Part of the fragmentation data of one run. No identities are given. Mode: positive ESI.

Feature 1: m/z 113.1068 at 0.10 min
Peak m/z | I
---: | ---:
55.0197 | 31
56.0537 | 31
56.0621 | 31
57.0695 | 31
59.0655 | 31
65.0497 | 31
67.0580 | 31
69.0334 | 31
69.0417 | 31
70.0668 | 62
70.0727 | 31
71.0554 | 31
72.0462 | 31
84.0773 | 31
85.0779 | 31
113.1069 | 999

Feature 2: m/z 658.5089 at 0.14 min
Peak m/z | I
---: | ---:
124.0303 | 54
459.2788 | 54
459.2848 | 54
467.2646 | 54
476.7650 | 54
490.7706 | 54
492.7664 | 54
508.8153 | 54
509.8803 | 54
531.3236 | 54
534.8958 | 54
534.9088 | 54
552.7700 | 54
552.7932 | 54
552.8364 | 54
552.8895 | 54
554.7648 | 54
561.3434 | 54
571.3228 | 54
614.3274 | 54
641.4594 | 109
641.4809 | 54
641.5167 | 54
658.5007 | 386
658.5043 | 277
658.5079 | 999
658.5115 | 277
658.5152 | 331

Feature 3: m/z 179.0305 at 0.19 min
Peak m/z | I
---: | ---:
72.0508 | 178
120.9624 | 178
120.9872 | 178
148.9890 | 178
179.0342 | 999

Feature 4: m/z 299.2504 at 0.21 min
Peak m/z | I
---: | ---:
257.9612 | 666
267.2543 | 666
280.9160 | 999
281.0581 | 666
281.2074 | 666
299.2506 | 666

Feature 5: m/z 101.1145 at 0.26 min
Peak m/z | I
---: | ---:
59.0653 | 999
82.9976 | 322

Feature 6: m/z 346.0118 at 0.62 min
Peak m/z | I
---: | ---:
57.0800 | 42
258.0381 | 85
302.0137 | 174
302.0186 | 217
302.0260 | 174
302.0333 | 132
304.9007 | 85
329.0039 | 217
329.1884 | 42
329.2935 | 42
329.3371 | 42
331.0496 | 42
337.3337 | 42
346.0067 | 650
346.0146 | 999

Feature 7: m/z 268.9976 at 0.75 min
Peak m/z | I
---: | ---:
104.9888 | 155
104.9932 | 284
104.9961 | 180
128.9544 | 51
186.9901 | 542
186.9959 | 517
187.0036 | 233
211.1211 | 51
227.9194 | 53
268.9984 | 999

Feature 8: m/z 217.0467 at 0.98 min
Peak m/z | I
---: | ---:
98.9783 | 232
158.0044 | 321
158.0080 | 776
158.0115 | 999
158.0151 | 820
217.0439 | 321
217.0481 | 455

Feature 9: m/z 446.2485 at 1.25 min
Peak m/z | I
---: | ---:
59.0622 | 51
59.0698 | 51
295.1774 | 51
297.9682 | 51
316.9505 | 51
333.2818 | 51
341.0152 | 51
342.0074 | 51
359.2370 | 51
370.2950 | 51
387.1934 | 51
430.0951 | 103
446.2426 | 999
446.2485 | 314
446.2545 | 366

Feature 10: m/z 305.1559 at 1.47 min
Peak m/z | I
---: | ---:
113.0604 | 109
200.1672 | 109
222.9685 | 109
288.1468 | 109
288.2260 | 109
305.1527 | 608
305.1577 | 999

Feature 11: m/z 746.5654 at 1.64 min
Peak m/z | I
---: | ---:
684.9108 | 85
686.8053 | 85
722.9332 | 37
729.5394 | 37
736.2560 | 37
738.0935 | 37
744.1863 | 37
744.3790 | 37
746.5585 | 865
746.5740 | 999

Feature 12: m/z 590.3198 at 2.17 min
Peak m/z | I
---: | ---:
104.1062 | 41
590.3128 | 501
590.3197 | 999

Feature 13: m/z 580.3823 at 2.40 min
Peak m/z | I
---: | ---:
521.3411 | 268
522.3351 | 999
522.3416 | 731
522.3578 | 628
522.3674 | 525
580.3867 | 793

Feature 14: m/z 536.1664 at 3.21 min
Peak m/z | I
---: | ---:
281.0483 | 69
281.0554 | 103
503.1037 | 139
503.1133 | 86
519.1352 | 173
519.1481 | 120
527.3766 | 52
536.1671 | 999

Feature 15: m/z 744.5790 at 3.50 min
Peak m/z | I
---: | ---:
131.1055 | 54
158.0845 | 54
622.8165 | 54
624.7079 | 54
632.5687 | 54
638.8991 | 54
651.9503 | 54
682.5986 | 54
744.5685 | 831
744.5801 | 999

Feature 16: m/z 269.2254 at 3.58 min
Peak m/z | I
---: | ---:
59.0611 | 42
107.0870 | 85
163.1500 | 85
199.1470 | 85
210.1721 | 132
227.0568 | 42
227.1079 | 42
227.1462 | 42
227.1611 | 42
227.1867 | 42
228.0372 | 42
232.9687 | 42
233.1477 | 42
233.2340 | 42
237.2452 | 42
251.2006 | 85
269.2214 | 608
269.2260 | 999

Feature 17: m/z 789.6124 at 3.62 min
Peak m/z | I
---: | ---:
176.0946 | 48
696.8812 | 48
697.2206 | 48
705.1448 | 48
727.7289 | 48
727.7670 | 48
727.8661 | 48
789.6130 | 999

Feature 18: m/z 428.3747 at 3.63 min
Peak m/z | I
---: | ---:
58.8897 | 49
235.2036 | 49
313.3490 | 49
322.8997 | 49
428.3684 | 999
428.3801 | 548

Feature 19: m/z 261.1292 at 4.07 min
Peak m/z | I
---: | ---:
85.1054 | 20
114.0602 | 20
199.0454 | 20
200.9296 | 20
200.9736 | 41
205.1088 | 20
261.1297 | 999

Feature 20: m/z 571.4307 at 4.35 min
Peak m/z | I
---: | ---:
436.7782 | 56
527.2205 | 87
562.9034 | 56
563.4030 | 56
571.4231 | 999
571.4366 | 708

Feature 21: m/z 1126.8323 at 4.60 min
Peak m/z | I
---: | ---:
133.0864 | 68
859.5429 | 68
1004.1707 | 68
1005.1872 | 68
1013.9637 | 68
1020.6649 | 68
1022.7242 | 68
1036.2062 | 68
1036.7339 | 68
1126.8254 | 999
1126.8444 | 999

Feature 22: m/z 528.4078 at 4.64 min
Peak m/z | I
---: | ---:
134.0975 | 54
511.3844 | 109
519.3969 | 109
519.8961 | 109
528.4066 | 999
528.4130 | 554

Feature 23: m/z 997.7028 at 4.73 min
Peak m/z | I
---: | ---:
370.3471 | 50
911.7650 | 50
915.0444 | 50
932.8414 | 50
935.8776 | 50
936.5131 | 50
937.1661 | 50
997.6897 | 999
997.7031 | 472
997.7120 | 738

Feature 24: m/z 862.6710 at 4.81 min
Peak m/z | I
---: | ---:
226.8607 | 54
337.9515 | 54
698.5040 | 54
714.7928 | 54
738.9079 | 54
757.1547 | 54
757.5552 | 54
766.7605 | 54
774.9159 | 54
862.6599 | 999
862.6724 | 945

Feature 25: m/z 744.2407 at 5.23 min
Peak m/z | I
---: | ---:
59.0633 | 162
727.5354 | 162
744.2307 | 495
744.2384 | 999
744.2500 | 828

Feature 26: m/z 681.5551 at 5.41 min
Peak m/z | I
---: | ---:
59.0611 | 150
681.5519 | 999
681.5630 | 924

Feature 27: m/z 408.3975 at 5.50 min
Peak m/z | I
---: | ---:
59.0633 | 103
113.1324 | 160
130.1591 | 160
149.0180 | 160
149.0249 | 263
167.0294 | 103
221.1703 | 103
279.1546 | 160
391.2723 | 314
391.2807 | 999
391.2947 | 422
391.3031 | 263
408.3977 | 211

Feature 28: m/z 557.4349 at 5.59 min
Peak m/z | I
---: | ---:
159.1111 | 39
548.8972 | 78
557.4274 | 999
557.4374 | 683

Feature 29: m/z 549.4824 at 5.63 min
Peak m/z | I
---: | ---:
540.9014 | 277
549.4787 | 945
549.4854 | 999

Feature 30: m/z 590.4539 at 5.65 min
Peak m/z | I
---: | ---:
125.0061 | 75
205.0842 | 75
349.0832 | 75
405.9966 | 75
426.8755 | 75
427.1295 | 75
468.9698 | 75
484.8815 | 75
484.9251 | 75
486.8124 | 75
502.8091 | 75
502.9073 | 150
503.0246 | 75
510.4032 | 75
526.9031 | 75
528.8768 | 75
590.4526 | 999

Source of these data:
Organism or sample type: Homo sapiens
Preparation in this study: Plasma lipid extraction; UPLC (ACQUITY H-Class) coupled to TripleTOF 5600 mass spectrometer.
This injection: material: plasma
Title: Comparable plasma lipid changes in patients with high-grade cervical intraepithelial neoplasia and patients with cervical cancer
